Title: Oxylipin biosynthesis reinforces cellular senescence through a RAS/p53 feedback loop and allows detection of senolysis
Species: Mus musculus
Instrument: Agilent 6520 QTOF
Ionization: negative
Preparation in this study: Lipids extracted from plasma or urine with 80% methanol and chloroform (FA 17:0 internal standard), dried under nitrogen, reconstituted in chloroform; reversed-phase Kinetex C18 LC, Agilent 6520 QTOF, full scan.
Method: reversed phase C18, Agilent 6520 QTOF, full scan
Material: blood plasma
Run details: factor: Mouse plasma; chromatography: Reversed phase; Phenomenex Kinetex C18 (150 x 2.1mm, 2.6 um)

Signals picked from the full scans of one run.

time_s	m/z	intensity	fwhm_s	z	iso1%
1836	634.609	1.7e3	6	-	-
1836	183.066	1.6e3	11	-	-
1836	424.420	1.5e3	14	-	-
1836	93.033	1.4e3	91	-	-
1836	1112.971	1.3e3	42	-	-
1836	341.234	1.2e3	11	-	-
1836	802.619	9.6e2	9	-	-
1836	787.664	9.3e2	8	-	-
1837	771.652	2.5e3	66	-	-
1837	806.455	1.9e3	12	-	-
1837	737.583	1.5e3	6	-	-
1837	893.703	1.5e3	12	-	-
1837	1021.790	1.4e3	11	-	-
1837	1023.786	1.4e3	17	-	-
1837	923.709	1.4e3	9	-	-
1837	963.761	1.4e3	9	-	-
1837	981.741	1.4e3	11	-	-
1837	1057.847	1.0e3	9	-	-
1838	181.156	1.9e3	39	-	-
1838	828.651	1.7e3	36	-	-
1838	719.626	1.2e3	11	-	-
1838	480.465	8.7e2	11	-	-
1839	137.060	2.4e3	343	-	-
1840	789.547	2.3e3	7	-	-
1840	947.765	2.0e3	15	-	-
1840	655.265	1.9e3	21	-	-
1840	921.721	1.8e3	12	-	-
1840	837.626	1.7e3	9	-	-
1840	951.723	1.5e3	13	-	-
1840	1007.779	1.4e3	7	-	-
1840	1103.905	1.4e3	7	-	-
1840	1063.828	1.3e3	8	-	-
1840	1107.871	1.3e3	17	-	-
1840	1105.860	1.3e3	6	-	-
1840	1137.867	1.1e3	9	-	-
1841	861.740	1.7e3	14	-	-
1841	889.733	1.2e3	6	-	-
1841	521.465	1.1e3	14	-	-
1841	903.732	1.1e3	9	-	-
1842	159.071	2.2e3	27	-	-
1842	634.617	2.2e3	23	-	-
1842	179.104	2.1e3	16	-	-
1842	173.083	1.5e3	12	-	-
1842	151.110	1.4e3	52	-	-
1842	107.050	1.3e3	24	-	-
1843	680.604	2.5e3	35	-	-
1843	748.629	1.8e3	13	-	-
1843	723.563	1.8e3	11	-	-
1843	1005.792	1.7e3	8	-	-
1843	949.731	1.6e3	13	-	-
1843	891.720	1.5e3	11	-	-
1843	1003.804	1.5e3	17	-	-
1843	967.709	1.2e3	10	-	-
1843	991.806	1.2e3	6	-	-
1844	563.525	2.2e3	12	-	-
1844	151.039	2.1e3	82	-	-
1844	1055.915	1.5e3	10	-	-
1844	821.671	1.4e3	12	-	-
1844	514.893	1.1e3	10	-	-
1844	815.747	1.0e3	12	-	-
1845	409.374	1.9e3	13	-	-
1845	279.226	1.7e3	6	-	-
1845	187.061	1.5e3	11	-	-
1845	609.502	1.0e3	9	-	-
1845	774.020	9.8e2	27	-	-
1846	739.553	2.3e3	7	-	-
1846	825.639	2.1e3	12	-	-
1846	609.254	2.0e3	48	-	-
1846	801.601	1.9e3	13	-	-
1846	849.658	1.6e3	12	-	-
1846	665.568	1.6e3	10	-	-
1846	917.775	1.4e3	7	-	-
1846	961.812	1.4e3	11	-	-
1846	1077.875	1.4e3	23	-	-
1846	1103.880	1.3e3	9	-	-
1846	709.943	1.2e3	15	-	-
1846	1023.812	1.2e3	6	-	-
1846	997.716	1.0e3	14	-	-
1847	321.178	2.1e3	16	-	-
1847	891.750	1.5e3	9	-	-
1847	877.756	1.4e3	6	-	-
1847	793.658	1.4e3	17	-	-
1847	656.434	1.0e3	12	-	-
1847	779.641	9.4e2	9	-	-
1848	715.568	1.6e3	11	-	-
1848	1061.874	9.4e2	7	-	-
1848	714.054	8.0e2	12	-	-
1849	437.428	2.2e3	19	-	-
1849	772.654	1.7e3	27	-	-
1849	735.608	1.7e3	23	-	-
1849	733.665	1.5e3	4	-	-
1849	889.750	1.4e3	5	-	-
1849	691.592	1.3e3	9	-	-
1849	411.320	1.1e3	10	-	-
1849	887.766	1.1e3	6	-	-
1850	381.362	2.5e3	21	-	-
1850	171.095	2.5e3	11	-	-
1850	151.073	2.1e3	87	-	-
1850	655.426	2.0e3	30	-	-
1850	577.530	2.0e3	10	-	-
1850	859.762	1.5e3	7	-	-
1850	875.741	1.3e3	11	-	-
1850	623.506	1.1e3	18	-	-
1851	171.090	2.2e3	9	-	-
1851	549.526	1.9e3	15	-	-
1851	114.065	1.0e3	21	-	-
1851	676.639	8.9e2	7	-	-
1852	936.584	2.3e3	18	-	-
1852	772.634	2.0e3	18	-	-
1852	639.464	1.6e3	28	-	-
1852	919.735	1.5e3	10	-	-
1852	959.777	1.5e3	23	-	-
1852	909.694	1.4e3	9	-	-
1852	1047.828	1.2e3	11	-	-
1852	1009.781	1.1e3	7	-	-
1853	185.079	1.5e3	9	-	-
1853	135.045	1.4e3	30	-	-
1853	828.651	1.4e3	14	-	-
1853	285.269	9.5e2	18	-	-
1854	211.129	2.3e3	14	-	-
1854	689.583	2.2e3	19	-	-
1854	563.527	1.7e3	23	-	-
1854	703.620	1.6e3	21	-	-
1854	165.125	1.6e3	11	-	-
1854	165.088	1.4e3	9	-	-
1854	777.670	1.3e3	9	-	-
1854	466.464	1.2e3	9	-	-
1854	121.064	1.2e3	19	-	-
1854	792.685	7.7e2	10	-	-
1855	141.049	2.5e3	12	-	-
1855	777.644	2.4e3	18	-	-
1855	694.618	2.4e3	5	-	-
1855	293.176	2.1e3	45	-	-
1855	779.631	1.8e3	6	-	-
1855	828.639	1.8e3	62	-	-
1855	835.659	1.4e3	19	-	-
1855	927.682	1.3e3	12	-	-
1855	878.754	1.3e3	13	-	-
1856	171.101	2.0e3	8	-	-
1856	183.066	1.7e3	8	-	-
1856	635.566	1.4e3	15	-	-
1856	265.155	1.4e3	6	-	-
1856	802.616	1.3e3	4	-	-
1856	907.715	1.2e3	9	-	-
1856	923.726	1.2e3	12	-	-
1856	1089.877	1.0e3	9	-	-
1856	931.787	1.0e3	12	-	-
1856	1075.888	9.4e2	12	-	-
1857	731.661	1.8e3	12	-	-
1857	805.605	1.7e3	11	-	-
1857	89.032	1.4e3	12	-	-
1857	607.520	1.3e3	24	-	-
1858	677.601	2.2e3	33	-	-
1858	965.726	1.9e3	15	-	-
1858	791.638	1.9e3	12	-	-
1858	493.450	1.7e3	9	-	-
1858	1119.728	1.4e3	14	-	-
1858	243.138	1.4e3	12	-	-
1858	917.769	1.3e3	9	-	-
1859	714.607	1.6e3	41	-	-
1859	720.375	1.2e3	22	-	-
1860	143.069	2.5e3	30	-	-
1860	675.639	2.4e3	24	-	-
1860	535.492	1.6e3	8	-	-
1860	831.748	1.6e3	9	-	-
1860	190.944	1.3e3	30	-	-
1860	179.139	1.3e3	14	-	-
1860	592.553	1.2e3	21	-	-
1860	147.069	1.2e3	15	-	-
1860	997.077	9.5e2	12	-	-
1861	888.573	1.9e3	26	-	-
1861	837.657	1.6e3	17	-	-
1861	756.563	1.5e3	15	-	-
1861	1009.754	1.5e3	16	-	-
1861	962.818	1.2e3	8	-	-
1861	768.867	1.2e3	36	-	-
1861	1063.826	1.2e3	7	-	-
1861	1031.811	1.2e3	6	-	-
1863	479.460	2.0e3	12	-	-
1863	577.528	1.9e3	9	-	-
1863	801.616	1.8e3	8	-	-
1863	772.651	1.6e3	13	-	-
1863	665.556	1.4e3	9	-	-
1863	273.142	8.3e2	9	-	-
1864	887.570	1.9e3	18	-	-
1864	759.688	1.6e3	6	-	-
1864	792.553	1.5e3	23	-	-
1864	791.686	1.3e3	14	-	-
1864	707.582	1.3e3	11	-	-
1865	691.605	1.7e3	14	-	-
1865	425.326	1.6e3	5	-	-
1865	315.150	1.6e3	12	-	-
1865	594.533	1.5e3	16	-	-
1865	544.439	1.5e3	33	-	-
1865	1003.799	1.4e3	18	-	-
1865	819.699	1.3e3	15	-	-
1866	633.606	2.6e3	59	-	-
1867	577.521	2.0e3	8	-	-
1867	181.156	1.6e3	10	-	-
1867	674.639	1.5e3	71	-	-
1867	861.753	1.5e3	16	-	-
1867	135.079	1.2e3	11	-	-
1867	561.486	8.9e2	8	-	-
1867	453.332	8.0e2	9	-	-
1868	825.620	2.1e3	10	-	-
1868	733.651	1.5e3	8	-	-
1868	785.538	1.2e3	10	-	-
1868	1117.897	1.1e3	8	-	-
1869	84.012	1.7e3	15	-	-
1869	975.811	1.6e3	9	-	-
1869	679.594	1.5e3	27	-	-
1869	411.327	1.3e3	15	-	-
1869	989.828	1.3e3	11	-	-
1869	963.794	9.5e2	11	-	-
1870	591.556	2.4e3	8	-	-
1870	125.025	2.2e3	76	-	-
1870	439.328	9.4e2	9	-	-
1871	715.586	2.2e3	17	-	-
1871	877.731	1.9e3	6	-	-
1871	779.636	1.9e3	5	-	-
1871	737.570	1.6e3	11	-	-
1871	977.773	1.6e3	18	-	-
1871	1005.796	1.4e3	9	-	-
1871	941.697	1.4e3	12	-	-
1871	827.588	1.3e3	18	-	-
1871	609.484	1.3e3	10	-	-
1871	1120.738	1.1e3	9	-	-
1871	1103.907	1.0e3	7	-	-
1872	579.517	2.0e3	9	-	-
1872	761.692	1.9e3	9	-	-
1872	211.128	1.8e3	5	-	-
1872	935.748	1.3e3	5	-	-
1872	829.767	1.2e3	9	-	-
1872	495.418	1.2e3	6	-	-
1872	676.631	9.3e2	13	-	-
1873	297.240	2.3e3	14	-	-
1873	197.112	1.7e3	8	-	-
1873	709.943	9.9e2	12	-	-
1874	739.573	1.9e3	5	-	-
1874	826.616	1.6e3	11	-	-
1874	723.567	1.5e3	17	-	-
1874	991.803	1.5e3	16	-	-
1874	721.376	1.4e3	11	-	-
1874	933.771	1.3e3	18	-	-
1874	939.708	1.3e3	13	-	-
1874	993.766	1.3e3	13	-	-
1874	1059.839	1.2e3	9	-	-
1875	634.613	1.9e3	23	-	-
1875	707.599	1.6e3	10	-	-
1875	889.735	1.3e3	8	-	-
1875	959.822	1.2e3	11	-	-
1875	514.894	1.2e3	17	-	-
1875	98.035	1.2e3	10	-	-
1875	285.269	1.2e3	9	-	-
1875	874.734	1.0e3	12	-	-
1875	209.186	7.5e2	10	-	-
1876	675.632	2.3e3	9	-	-
1876	131.070	2.2e3	143	-	-
1876	759.696	1.9e3	10	-	-
1876	775.679	1.5e3	8	-	-
1876	691.606	1.4e3	7	-	-
1876	592.564	1.2e3	10	-	-
1877	1065.269	2.0e3	55	-	-
1877	705.610	1.6e3	24	-	-
1877	257.938	1.6e3	18	-	-
1877	949.742	1.3e3	6	-	-
1878	171.095	2.4e3	14	-	-
1878	742.533	2.1e3	6	-	-
1878	269.202	1.5e3	5	-	-
1878	989.799	1.5e3	11	-	-
1878	662.613	1.2e3	18	-	-
1878	903.750	1.1e3	13	-	-
1878	953.756	9.1e2	10	-	-
1879	535.497	1.7e3	7	-	-
1879	605.554	1.4e3	17	-	-
1879	793.658	1.2e3	16	-	-
1879	799.678	1.2e3	12	-	-
1879	891.755	1.1e3	9	-	-
1879	863.742	1.0e3	12	-	-
1879	149.095	9.1e2	12	-	-
1880	241.142	2.3e3	14	-	-
1880	767.582	2.3e3	6	-	-
1880	748.638	2.0e3	13	-	-
1880	808.415	1.9e3	85	-	-
1880	888.583	1.6e3	7	-	-
1880	965.741	1.4e3	10	-	-
1880	837.638	1.4e3	9	-	-
1880	678.601	1.3e3	18	-	-
1880	951.702	1.3e3	17	-	-
1881	381.360	2.3e3	8	-	-
1881	563.523	2.0e3	16	-	-
1881	549.524	1.9e3	12	-	-
1881	807.655	1.5e3	11	-	-
1881	889.760	1.1e3	7	-	-
1881	774.022	1.0e3	11	-	-
1881	762.689	9.4e2	9	-	-
1882	143.104	1.6e3	62	-	-
1882	663.596	1.6e3	13	-	-
1882	715.054	9.6e2	48	-	-
1883	809.640	1.7e3	11	-	-
1883	691.613	1.7e3	7	-	-
1883	882.465	1.4e3	24	-	-
1883	993.791	1.2e3	9	-	-
1883	874.703	1.1e3	10	-	-
1883	1107.879	1.0e3	13	-	-
1884	777.672	2.3e3	18	-	-
1884	655.431	1.2e3	11	-	-
1884	149.011	1.1e3	30	-	-
1884	669.599	9.8e2	17	-	-
1884	1061.884	7.5e2	7	-	-
1885	165.091	2.0e3	21	-	-
1885	167.104	1.7e3	33	-	-
1885	133.052	1.7e3	30	-	-
1885	167.139	1.6e3	30	-	-
1885	89.032	1.4e3	12	-	-
1885	466.460	1.2e3	14	-	-
1886	325.226	2.5e3	24	-	-
1886	873.699	1.9e3	15	-	-
1886	837.436	1.9e3	24	-	-
1886	735.616	1.8e3	12	-	-
1886	919.728	1.7e3	14	-	-
1886	675.606	1.6e3	12	-	-
1886	200.122	1.6e3	9	-	-
1886	249.964	1.5e3	24	-	-
1886	1091.873	1.3e3	7	-	-
1886	285.268	1.2e3	22	-	-
1886	1077.869	1.2e3	16	-	-
1886	200.171	9.5e2	10	-	-
1887	759.702	2.1e3	11	-	-
1887	1055.912	1.6e3	17	-	-
1887	749.633	1.5e3	16	-	-
1887	341.242	1.2e3	10	-	-
1887	873.746	1.1e3	9	-	-
1887	1003.832	1.1e3	15	-	-
1888	773.022	1.5e3	79	-	-
1888	109.030	1.5e3	59	-	-
1888	151.071	1.3e3	8	-	-
1888	523.424	1.1e3	12	-	-
1888	809.653	9.3e2	6	-	-
1888	664.605	8.2e2	11	-	-
1889	832.482	1.8e3	24	-	-
1889	963.761	1.7e3	11	-	-
1889	764.625	1.5e3	18	-	-
1889	721.591	1.4e3	4	-	-
1889	989.812	1.4e3	12	-	-
1889	933.755	1.3e3	13	-	-
1889	1001.812	1.2e3	6	-	-
1889	931.784	1.0e3	9	-	-
1889	369.226	9.3e2	9	-	-
1890	111.078	2.3e3	260	-	-
1890	577.533	2.1e3	25	-	-
1890	875.751	1.7e3	21	-	-
1890	507.459	1.6e3	17	-	-
1890	135.045	1.2e3	39	-	-
1890	977.810	1.1e3	14	-	-
1890	693.351	1.1e3	6	-	-
1890	963.799	9.3e2	8	-	-
1890	1075.882	8.3e2	8	-	-
1891	159.071	2.5e3	34	-	-
1891	279.230	1.8e3	15	-	-
1891	713.057	1.5e3	127	-	-
1891	714.606	1.5e3	40	-	-
1891	621.564	1.4e3	6	-	-
1891	689.590	1.4e3	14	-	-
1891	114.066	1.1e3	12	-	-
1891	841.966	1.1e3	26	-	-
1891	550.521	8.9e2	12	-	-
1892	860.513	2.1e3	30	-	-
1892	357.205	1.8e3	18	-	-
1892	905.644	1.8e3	28	-	-
1892	808.416	1.8e3	12	-	-
1892	821.634	1.7e3	11	-	-
1892	828.648	1.4e3	69	-	-
1893	321.179	1.7e3	9	-	-
1893	123.045	1.6e3	132	-	-
1893	257.937	1.4e3	14	-	-
1893	735.596	1.3e3	8	-	-
1893	631.563	8.9e2	27	-	-
1894	437.411	1.8e3	6	-	-
1894	861.768	1.6e3	12	-	-
1894	773.673	1.5e3	11	1	62
1894	173.069	1.4e3	9	-	-
1894	578.534	8.8e2	18	-	-
1895	679.590	2.1e3	11	-	-
1895	677.609	2.1e3	18	-	-
1895	579.509	1.9e3	16	-	-
1895	315.145	1.8e3	15	-	-
1895	698.568	1.8e3	15	-	-
1895	607.531	1.6e3	8	-	-
1895	221.104	1.6e3	15	-	-
1895	961.789	1.5e3	17	-	-
1895	676.644	1.4e3	9	-	-
1895	905.783	1.4e3	9	-	-
1895	733.663	1.4e3	5	-	-
1895	1005.796	1.3e3	10	-	-
1895	1021.784	1.2e3	8	-	-
1895	862.743	1.1e3	7	-	-
1896	825.634	1.5e3	7	-	-
1896	831.732	1.2e3	9	-	-
1896	1061.874	1.1e3	7	-	-
